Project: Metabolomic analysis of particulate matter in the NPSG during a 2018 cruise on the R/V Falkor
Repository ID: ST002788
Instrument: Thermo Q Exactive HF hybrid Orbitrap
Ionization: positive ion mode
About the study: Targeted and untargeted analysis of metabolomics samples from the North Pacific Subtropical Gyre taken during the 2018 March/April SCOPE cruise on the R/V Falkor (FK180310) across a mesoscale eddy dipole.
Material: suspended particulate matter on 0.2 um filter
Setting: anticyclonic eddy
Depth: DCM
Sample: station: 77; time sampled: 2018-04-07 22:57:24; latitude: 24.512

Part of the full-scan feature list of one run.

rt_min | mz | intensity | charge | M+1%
14.42 | 316.212 | 5.7e4 | - | -
14.42 | 334.223 | 4.8e4 | - | -
14.42 | 390.212 | 4.7e4 | - | -
14.42 | 266.160 | 4.7e4 | - | -
14.42 | 98.097 | 3.7e4 | - | -
14.42 | 360.238 | 3.5e4 | - | -
14.42 | 308.207 | 3.3e4 | - | -
14.42 | 237.112 | 3.3e4 | - | -
14.42 | 107.050 | 3.2e4 | - | -
14.42 | 138.100 | 2.9e4 | - | -
14.43 | 125.045 | 1.0e5 | - | -
14.43 | 223.945 | 7.2e4 | - | -
14.43 | 184.030 | 6.9e4 | - | -
14.43 | 290.196 | 6.7e4 | - | -
14.43 | 313.144 | 4.4e4 | - | -
14.43 | 303.902 | 4.0e4 | - | -
14.43 | 138.028 | 3.8e4 | - | -
14.43 | 260.988 | 3.3e4 | - | -
14.43 | 319.194 | 2.4e4 | - | -
14.45 | 338.217 | 4.3e4 | - | -
14.45 | 221.117 | 3.9e4 | - | -
14.45 | 178.123 | 3.9e4 | - | -
14.45 | 335.189 | 3.6e4 | - | -
14.45 | 227.092 | 3.1e4 | - | -
14.46 | 132.066 | 2.6e4 | - | -
14.48 | 232.119 | 4.7e4 | - | -
14.48 | 145.086 | 3.6e4 | - | -
14.48 | 243.207 | 3.1e4 | - | -
14.48 | 422.239 | 3.0e4 | - | -
14.50 | 241.943 | 5.8e4 | - | -
14.50 | 110.069 | 2.9e4 | - | -
14.50 | 434.239 | 2.7e4 | - | -
14.51 | 278.212 | 3.4e4 | - | -
14.51 | 290.269 | 2.8e4 | - | -
14.53 | 122.105 | 3.6e4 | - | -
14.53 | 140.997 | 3.0e4 | - | -
14.54 | 282.970 | 1.0e5 | - | -
14.54 | 95.050 | 9.1e4 | - | -
14.54 | 348.967 | 6.3e4 | - | -
14.54 | 133.097 | 5.3e4 | - | -
